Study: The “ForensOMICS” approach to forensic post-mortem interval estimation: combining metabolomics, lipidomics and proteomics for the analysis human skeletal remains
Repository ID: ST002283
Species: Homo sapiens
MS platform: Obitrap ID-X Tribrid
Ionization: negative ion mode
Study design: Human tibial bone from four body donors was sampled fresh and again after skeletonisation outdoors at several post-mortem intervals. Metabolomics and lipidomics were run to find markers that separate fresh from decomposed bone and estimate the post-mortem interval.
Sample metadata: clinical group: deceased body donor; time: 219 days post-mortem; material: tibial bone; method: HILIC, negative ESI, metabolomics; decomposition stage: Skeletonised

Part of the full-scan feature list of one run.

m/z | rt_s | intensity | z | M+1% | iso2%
967.566 | 187 | 5.4e4 | 1 | 63 | 41
527.255 | 187 | 3.9e4 | 1 | 38 | -
1091.571 | 187 | 3.9e4 | 1 | 75 | -
657.431 | 187 | 3.3e4 | - | - | -
497.419 | 188 | 5.7e4 | 1 | 31 | -
655.418 | 188 | 5.5e4 | 1 | 58 | -
881.170 | 188 | 5.1e4 | 1 | 84 | 61
523.300 | 188 | 3.4e4 | - | - | -
725.502 | 188 | 3.4e4 | - | - | -
445.219 | 188 | 2.8e4 | - | - | -
564.246 | 188 | 6.7e4 | - | - | -
615.243 | 188 | 6.1e4 | 1 | 48 | -
977.595 | 188 | 5.7e4 | 1 | 49 | -
661.233 | 188 | 5.4e4 | 1 | 45 | -
506.310 | 188 | 5.2e4 | 1 | 25 | -
620.287 | 188 | 4.3e4 | 1 | 45 | -
469.911 | 188 | 2.9e4 | - | - | -
611.468 | 188 | 2.8e4 | - | - | -
441.193 | 189 | 9.8e4 | 1 | 29 | -
634.469 | 189 | 4.0e4 | - | - | -
537.227 | 190 | 1.2e5 | 1 | 36 | 45
635.472 | 190 | 6.2e4 | 1 | 42 | -
397.367 | 190 | 4.4e4 | 1 | 30 | -
764.469 | 190 | 2.9e4 | - | - | -
407.119 | 190 | 2.9e4 | - | - | -
720.489 | 191 | 7.5e4 | - | - | -
658.430 | 191 | 2.7e4 | - | - | -
749.465 | 191 | 1.6e5 | 1 | 43 | 12
445.258 | 191 | 1.1e5 | 1 | 24 | -
549.450 | 191 | 9.8e4 | 1 | 45 | -
370.273 | 191 | 5.1e4 | - | - | -
687.594 | 191 | 4.8e4 | - | - | -
560.346 | 191 | 4.7e4 | - | - | -
1045.575 | 191 | 4.2e4 | 1 | 86 | 56
737.504 | 191 | 2.8e4 | - | - | -
573.450 | 192 | 6.7e4 | 1 | 27 | -
1121.559 | 192 | 5.3e4 | 1 | 66 | -
540.370 | 192 | 4.9e4 | 1 | 44 | -
485.315 | 192 | 4.8e4 | 1 | 43 | 36
727.387 | 192 | 4.2e4 | 1 | 36 | -
991.800 | 192 | 3.2e4 | - | - | -
723.480 | 192 | 3.0e4 | - | - | -
684.422 | 192 | 2.9e4 | - | - | -
853.496 | 192 | 2.9e4 | - | - | -
451.341 | 193 | 1.4e5 | 1 | 33 | -
961.575 | 193 | 9.4e4 | 1 | 63 | -
490.316 | 193 | 5.0e4 | - | - | -
611.323 | 193 | 4.4e4 | 1 | 34 | -
413.325 | 193 | 3.8e4 | - | - | -
1021.618 | 193 | 3.4e4 | 1 | 77 | -
1023.582 | 193 | 1.1e5 | - | - | -
1011.588 | 193 | 8.8e4 | 1 | 58 | 57
1127.639 | 193 | 8.1e4 | 1 | 72 | 21
729.491 | 193 | 7.2e4 | 1 | 39 | 37
1075.569 | 193 | 6.8e4 | 1 | 55 | -
423.307 | 193 | 4.6e4 | - | - | -
477.357 | 193 | 4.2e4 | - | - | -
491.295 | 193 | 2.8e4 | - | - | -
643.451 | 194 | 2.8e4 | - | - | -
1017.815 | 194 | 2.8e4 | 1 | 85 | -
609.482 | 194 | 4.7e4 | 1 | 53 | -
661.487 | 195 | 4.6e4 | - | - | -
614.444 | 195 | 3.2e4 | - | - | -
1155.624 | 195 | 1.6e5 | 1 | 66 | 25
746.505 | 195 | 7.8e4 | 1 | 67 | 18
1024.068 | 195 | 6.2e4 | 1 | 73 | -
573.202 | 195 | 6.0e4 | 1 | 40 | -
571.204 | 195 | 5.5e4 | - | - | -
1001.562 | 195 | 3.2e4 | - | - | -
973.597 | 196 | 4.8e4 | - | - | -
521.325 | 196 | 3.7e4 | - | - | -
533.422 | 197 | 3.1e4 | - | - | -
559.398 | 197 | 1.2e5 | 1 | 33 | -
657.420 | 197 | 3.7e4 | - | - | -
396.216 | 197 | 3.1e4 | - | - | -
488.322 | 197 | 2.7e4 | - | - | -
576.428 | 198 | 1.1e5 | 1 | 47 | -
739.519 | 198 | 9.5e4 | 1 | 52 | -
1005.815 | 198 | 6.7e4 | 1 | 71 | -
677.432 | 198 | 5.8e4 | - | - | -
974.601 | 198 | 4.4e4 | - | - | -
943.669 | 198 | 3.1e4 | - | - | -
588.835 | 198 | 3.0e4 | - | - | -
651.493 | 198 | 3.0e4 | - | - | -
807.476 | 198 | 5.2e4 | - | - | -
635.414 | 198 | 4.9e4 | 1 | 61 | -
813.478 | 198 | 3.5e4 | - | - | -
792.390 | 198 | 2.9e4 | - | - | -
656.415 | 199 | 7.7e4 | - | - | -
751.519 | 199 | 3.9e4 | - | - | -
650.866 | 199 | 2.8e4 | - | - | -
861.559 | 199 | 2.7e4 | - | - | -
724.403 | 200 | 4.5e4 | - | - | -
1069.618 | 200 | 4.0e4 | 1 | 47 | -
752.523 | 200 | 3.2e4 | - | - | -
622.457 | 200 | 3.2e4 | - | - | -
805.620 | 200 | 4.5e4 | - | - | -
1059.590 | 200 | 3.8e4 | 1 | 78 | -
1071.591 | 200 | 3.7e4 | - | - | -
649.487 | 201 | 1.2e5 | 1 | 56 | -
933.758 | 201 | 6.9e4 | 1 | 63 | 27
409.367 | 201 | 1.5e5 | 1 | 31 | -
753.535 | 201 | 1.3e5 | 1 | 49 | -
772.483 | 201 | 6.6e4 | - | - | -
529.472 | 201 | 5.9e4 | - | - | -
634.342 | 201 | 5.2e4 | - | - | -
600.373 | 201 | 4.8e4 | - | - | -
512.175 | 201 | 4.5e4 | - | - | -
533.455 | 201 | 4.1e4 | - | - | -
541.471 | 201 | 3.4e4 | - | - | -
849.197 | 201 | 3.2e4 | 1 | 75 | -
675.387 | 202 | 1.0e5 | - | - | -
569.334 | 202 | 9.8e4 | - | - | -
558.458 | 202 | 8.6e4 | - | - | -
733.509 | 202 | 6.9e4 | - | - | -
491.313 | 202 | 6.2e4 | - | - | -
525.377 | 202 | 5.6e4 | 1 | 44 | -
439.352 | 202 | 5.6e4 | - | - | -
642.376 | 202 | 5.2e4 | - | - | -
396.257 | 202 | 5.2e4 | - | - | -
468.313 | 202 | 4.8e4 | - | - | -
623.414 | 202 | 4.6e4 | - | - | -
583.213 | 202 | 4.5e4 | - | - | -
561.301 | 202 | 4.4e4 | - | - | -
431.191 | 202 | 4.4e4 | - | - | -
1003.063 | 202 | 4.2e4 | - | - | -
743.507 | 202 | 4.1e4 | - | - | -
495.440 | 202 | 4.0e4 | - | - | -
624.529 | 202 | 3.7e4 | 1 | 64 | -
617.182 | 202 | 3.3e4 | - | - | -
397.087 | 202 | 3.2e4 | - | - | -
729.623 | 202 | 3.0e4 | - | - | -
689.392 | 202 | 2.9e4 | - | - | -
373.043 | 202 | 2.8e4 | - | - | -
549.195 | 202 | 2.7e4 | - | - | -
517.472 | 203 | 1.6e5 | 1 | 41 | -
368.245 | 203 | 1.3e5 | - | - | -
1037.606 | 203 | 9.5e4 | 1 | 80 | 63
480.376 | 203 | 9.4e4 | - | - | -
627.404 | 203 | 7.5e4 | 1 | 41 | -
1047.633 | 203 | 7.3e4 | 1 | 81 | -
567.533 | 203 | 7.3e4 | 1 | 45 | -
438.287 | 203 | 6.3e4 | - | - | -
411.268 | 203 | 6.1e4 | - | - | -
381.193 | 203 | 5.7e4 | - | - | -
983.627 | 203 | 5.0e4 | 1 | 62 | 57
592.295 | 203 | 4.5e4 | - | - | -
469.127 | 203 | 4.3e4 | - | - | -
484.327 | 203 | 4.0e4 | - | - | -
1050.594 | 203 | 3.9e4 | - | - | -
534.282 | 203 | 3.8e4 | - | - | -
839.572 | 203 | 3.7e4 | - | - | -
1031.831 | 203 | 3.2e4 | - | - | -
661.400 | 203 | 3.1e4 | - | - | -
545.422 | 203 | 3.1e4 | - | - | -
635.500 | 203 | 3.0e4 | - | - | -
757.595 | 203 | 2.8e4 | - | - | -
615.536 | 203 | 1.1e5 | 1 | 54 | -
439.282 | 203 | 8.0e4 | 1 | 35 | 46
606.322 | 203 | 6.3e4 | 1 | 49 | 44
683.421 | 203 | 5.8e4 | - | - | -
545.313 | 203 | 5.2e4 | - | - | -
825.555 | 203 | 4.3e4 | - | - | -
987.615 | 203 | 4.3e4 | - | - | -
402.161 | 203 | 3.3e4 | - | - | -
757.428 | 203 | 3.0e4 | - | - | -
515.349 | 204 | 1.3e5 | 1 | 30 | 31
641.105 | 204 | 9.5e4 | 1 | 44 | 29
1141.654 | 204 | 9.4e4 | 1 | 69 | 35
542.368 | 204 | 8.2e4 | 1 | 32 | -
494.358 | 204 | 7.5e4 | - | - | -
571.393 | 204 | 7.3e4 | - | - | -
993.656 | 204 | 6.5e4 | 1 | 74 | -
639.381 | 204 | 4.5e4 | - | - | -
570.337 | 204 | 4.4e4 | - | - | -
586.324 | 204 | 3.7e4 | - | - | -
707.368 | 204 | 3.6e4 | - | - | -
559.305 | 204 | 3.4e4 | - | - | -
572.340 | 204 | 2.8e4 | - | - | -
685.169 | 204 | 2.7e4 | - | - | -
730.436 | 204 | 1.4e5 | 1 | 49 | 28
390.890 | 204 | 1.2e5 | - | - | -
521.455 | 204 | 1.1e5 | 1 | 44 | -
483.326 | 204 | 8.6e4 | - | - | -
688.390 | 204 | 6.8e4 | - | - | -
544.419 | 204 | 6.7e4 | - | - | -
447.346 | 204 | 5.5e4 | - | - | -
815.520 | 204 | 4.4e4 | 1 | 62 | -
601.374 | 204 | 4.4e4 | - | - | -
544.338 | 204 | 3.7e4 | - | - | -
370.242 | 204 | 3.6e4 | - | - | -
775.355 | 204 | 3.2e4 | - | - | -
686.429 | 204 | 3.0e4 | - | - | -
703.443 | 204 | 2.9e4 | - | - | -
499.354 | 204 | 2.9e4 | - | - | -
451.309 | 205 | 8.5e4 | - | - | -
536.197 | 205 | 6.4e4 | - | - | -
948.777 | 205 | 5.3e4 | - | - | -
773.485 | 205 | 4.4e4 | 1 | 62 | -
574.388 | 205 | 3.7e4 | 1 | 53 | -
1193.899 | 205 | 3.5e4 | 1 | 71 | -
962.578 | 205 | 3.3e4 | - | - | -
625.259 | 205 | 3.0e4 | - | - | -
764.576 | 205 | 2.9e4 | - | - | -
1111.894 | 205 | 2.7e4 | - | - | -
1157.934 | 205 | 2.7e4 | - | - | -
760.520 | 205 | 1.4e5 | 1 | 55 | -
740.506 | 205 | 7.8e4 | - | - | -
415.232 | 205 | 6.8e4 | - | - | -
520.848 | 205 | 4.7e4 | - | - | -
571.357 | 205 | 4.7e4 | - | - | -
849.661 | 205 | 4.1e4 | - | - | -
684.423 | 205 | 4.0e4 | - | - | -
422.111 | 205 | 4.0e4 | - | - | -
532.471 | 205 | 3.7e4 | - | - | -
639.354 | 205 | 3.1e4 | - | - | -
599.327 | 205 | 3.0e4 | - | - | -
521.911 | 205 | 2.7e4 | - | - | -
1010.645 | 205 | 2.7e4 | 1 | 56 | -
508.363 | 206 | 8.8e4 | - | - | -
602.444 | 206 | 7.8e4 | 1 | 38 | -
384.873 | 206 | 3.9e4 | - | - | -
1069.597 | 206 | 3.4e4 | - | - | -
370.159 | 206 | 3.3e4 | - | - | -
572.397 | 206 | 3.1e4 | - | - | -
806.623 | 206 | 3.1e4 | - | - | -
922.529 | 206 | 3.0e4 | - | - | -
826.492 | 206 | 3.0e4 | - | - | -
1064.623 | 206 | 3.0e4 | - | - | -
503.230 | 207 | 1.2e5 | 1 | 31 | -
663.503 | 207 | 1.2e5 | 1 | 42 | -
947.774 | 207 | 8.3e4 | - | - | -
509.383 | 207 | 6.2e4 | 1 | 38 | -
1035.604 | 207 | 4.3e4 | - | - | -
668.345 | 207 | 4.2e4 | - | - | -
494.150 | 207 | 4.0e4 | - | - | -
702.439 | 207 | 3.5e4 | - | - | -
1086.609 | 207 | 3.5e4 | - | - | -
503.456 | 207 | 2.8e4 | - | - | -
748.521 | 207 | 1.6e5 | 1 | 41 | -
833.492 | 207 | 3.1e4 | - | - | -
372.310 | 207 | 3.1e4 | - | - | -
821.493 | 207 | 2.9e4 | - | - | -
366.278 | 208 | 4.7e4 | - | - | -
645.399 | 208 | 4.4e4 | - | - | -
528.164 | 208 | 3.0e4 | - | - | -
1095.636 | 208 | 2.9e4 | - | - | -
747.525 | 208 | 8.3e4 | - | - | -
586.421 | 208 | 4.8e4 | 1 | 39 | -
1099.894 | 208 | 4.5e4 | 1 | 57 | -
1181.899 | 208 | 4.5e4 | 1 | 71 | -
1085.606 | 208 | 4.4e4 | - | - | -
1027.584 | 208 | 3.9e4 | - | - | -
644.381 | 208 | 3.4e4 | - | - | -
767.656 | 208 | 3.2e4 | - | - | -
503.371 | 208 | 3.1e4 | - | - | -
584.824 | 208 | 2.9e4 | - | - | -
808.420 | 208 | 2.7e4 | - | - | -
768.500 | 209 | 7.3e4 | 1 | 39 | 40
697.524 | 209 | 6.1e4 | 1 | 58 | -
773.375 | 209 | 5.3e4 | - | - | -
526.421 | 209 | 5.0e4 | - | - | -
480.440 | 209 | 4.6e4 | - | - | -
519.342 | 209 | 4.3e4 | - | - | -
625.150 | 209 | 3.7e4 | - | - | -
387.095 | 210 | 9.6e4 | 1 | 38 | -
614.443 | 210 | 9.3e4 | 1 | 45 | -
672.447 | 210 | 5.7e4 | 1 | 40 | -
560.433 | 211 | 1.2e5 | 1 | 32 | -
403.262 | 211 | 8.1e4 | 1 | 42 | -
737.496 | 211 | 3.5e4 | - | - | -
545.494 | 211 | 3.4e4 | - | - | -
701.609 | 211 | 3.2e4 | - | - | -
456.346 | 211 | 1.6e5 | 1 | 35 | -
547.256 | 211 | 1.4e5 | 1 | 41 | 19
862.392 | 211 | 5.0e4 | - | - | -
780.555 | 211 | 4.2e4 | - | - | -
1125.908 | 211 | 3.9e4 | - | - | -
901.591 | 211 | 3.1e4 | - | - | -
1045.846 | 211 | 2.8e4 | 1 | 63 | -
997.573 | 212 | 8.9e4 | 1 | 61 | 49
738.534 | 212 | 7.5e4 | - | - | -
847.507 | 212 | 5.3e4 | 1 | 51 | -
710.394 | 212 | 4.9e4 | - | - | -
1008.602 | 212 | 3.3e4 | - | - | -
688.412 | 212 | 3.2e4 | - | - | -
648.402 | 212 | 3.2e4 | - | - | -
769.445 | 212 | 3.2e4 | - | - | -
800.361 | 212 | 2.8e4 | - | - | -
689.518 | 212 | 1.3e5 | 1 | 61 | -
794.405 | 212 | 9.2e4 | 1 | 50 | -
437.323 | 212 | 4.2e4 | - | - | -
839.571 | 212 | 3.9e4 | - | - | -
779.550 | 213 | 1.0e5 | - | - | -
395.351 | 213 | 8.1e4 | 1 | 26 | -
1059.862 | 213 | 4.5e4 | 1 | 73 | -
930.380 | 213 | 4.1e4 | - | - | -
427.341 | 213 | 4.0e4 | - | - | -
461.398 | 213 | 1.6e5 | 1 | 38 | -
1021.597 | 213 | 1.4e5 | 1 | 62 | 26
572.433 | 213 | 1.2e5 | - | - | -
829.534 | 213 | 6.5e4 | 1 | 50 | -
562.482 | 213 | 4.1e4 | - | - | -
471.258 | 213 | 4.0e4 | - | - | -
483.345 | 213 | 2.8e4 | - | - | -
650.865 | 214 | 3.1e4 | - | - | -
444.222 | 215 | 1.1e5 | - | - | -
763.461 | 215 | 9.5e4 | 1 | 52 | 27
1047.616 | 215 | 7.1e4 | 1 | 74 | -
633.435 | 215 | 4.0e4 | - | - | -
1011.571 | 215 | 4.0e4 | - | - | -
771.445 | 215 | 3.8e4 | - | - | -
720.406 | 215 | 2.7e4 | - | - | -
495.219 | 215 | 1.5e5 | 1 | 31 | -
466.243 | 215 | 8.9e4 | 1 | 33 | -
702.457 | 215 | 8.1e4 | - | - | -
597.482 | 215 | 5.6e4 | 1 | 49 | -
751.570 | 215 | 5.5e4 | - | - | -
573.437 | 215 | 4.9e4 | - | - | -
691.484 | 215 | 3.7e4 | - | - | -
409.135 | 216 | 2.9e4 | - | - | -
665.509 | 216 | 6.9e4 | 1 | 46 | -
770.445 | 217 | 3.4e4 | - | - | -
703.460 | 217 | 3.1e4 | - | - | -
457.367 | 217 | 3.0e4 | - | - | -
495.440 | 218 | 1.6e5 | 1 | 41 | -
761.540 | 218 | 9.1e4 | - | - | -
1076.674 | 218 | 5.8e4 | 1 | 54 | -
778.499 | 218 | 5.7e4 | - | - | -
1159.611 | 218 | 5.2e4 | 1 | 70 | 68
751.512 | 218 | 4.8e4 | - | - | -
731.329 | 218 | 4.4e4 | - | - | -
508.471 | 218 | 2.9e4 | - | - | -
819.513 | 218 | 2.8e4 | - | - | -
602.444 | 219 | 1.1e5 | 1 | 40 | -
439.091 | 219 | 8.3e4 | 1 | 28 | 24
625.412 | 219 | 8.1e4 | 1 | 40 | -
491.248 | 219 | 3.0e4 | - | - | -
531.370 | 219 | 2.8e4 | - | - | -
777.496 | 220 | 1.4e5 | - | - | -
748.521 | 220 | 7.3e4 | 1 | 54 | -
593.432 | 220 | 4.1e4 | - | - | -
754.544 | 220 | 4.0e4 | 1 | 58 | -
875.512 | 220 | 3.9e4 | 1 | 63 | -
663.503 | 220 | 3.1e4 | 1 | 53 | -
423.383 | 220 | 2.9e4 | - | - | -
1078.674 | 220 | 2.8e4 | - | - | -
915.593 | 221 | 1.6e5 | 1 | 64 | 20
1011.589 | 221 | 9.3e4 | 1 | 66 | 62
597.395 | 221 | 7.1e4 | 1 | 41 | -
1075.578 | 221 | 5.1e4 | 1 | 81 | -
1029.589 | 221 | 3.8e4 | - | - | -
601.482 | 221 | 3.8e4 | - | - | -
681.478 | 221 | 3.2e4 | - | - | -
1040.697 | 221 | 3.2e4 | 1 | 75 | -
1023.594 | 221 | 3.0e4 | - | - | -
510.344 | 221 | 3.5e4 | - | - | -
879.190 | 221 | 2.8e4 | 1 | 68 | -
954.573 | 222 | 5.0e4 | - | - | -
421.275 | 222 | 3.9e4 | 1 | 39 | -
717.532 | 222 | 3.4e4 | - | - | -
413.362 | 222 | 2.7e4 | - | - | -
955.188 | 223 | 3.1e4 | 1 | 89 | 76
684.447 | 224 | 2.8e4 | - | - | -
716.529 | 225 | 7.1e4 | - | - | -
624.421 | 225 | 3.2e4 | - | - | -
774.376 | 225 | 3.2e4 | - | - | -
354.278 | 225 | 1.5e5 | 1 | 28 | -
560.474 | 225 | 4.3e4 | - | - | -
835.613 | 225 | 2.9e4 | - | - | -
642.433 | 226 | 1.3e5 | 1 | 40 | -
778.410 | 226 | 4.8e4 | - | - | -
535.383 | 226 | 3.4e4 | - | - | -
997.642 | 226 | 3.4e4 | - | - | -
663.401 | 226 | 3.1e4 | - | - | -
1149.611 | 226 | 1.5e5 | 1 | 82 | 33
710.423 | 226 | 7.3e4 | 1 | 33 | -
487.414 | 226 | 6.9e4 | 1 | 37 | -
517.298 | 226 | 5.1e4 | - | - | -
531.424 | 226 | 5.1e4 | - | - | -
440.315 | 226 | 4.2e4 | 1 | 37 | -
989.628 | 226 | 3.4e4 | 1 | 83 | -
794.516 | 226 | 3.1e4 | - | - | -
599.414 | 226 | 2.9e4 | - | - | -
742.545 | 227 | 1.0e5 | 1 | 46 | -
559.471 | 227 | 9.0e4 | - | - | -
509.455 | 227 | 6.1e4 | - | - | -
585.233 | 227 | 3.8e4 | - | - | -
1007.672 | 227 | 2.9e4 | - | - | -
638.472 | 227 | 2.8e4 | - | - | -
747.427 | 227 | 2.8e4 | - | - | -
712.484 | 228 | 5.6e4 | - | - | -
507.217 | 228 | 4.7e4 | - | - | -
763.481 | 228 | 4.5e4 | 1 | 46 | -
838.504 | 228 | 7.8e4 | - | - | -
534.378 | 228 | 4.5e4 | - | - | -
685.465 | 229 | 1.2e5 | - | - | -
519.407 | 229 | 9.7e4 | 1 | 37 | -
551.368 | 229 | 3.9e4 | - | - | -
534.236 | 229 | 3.8e4 | - | - | -
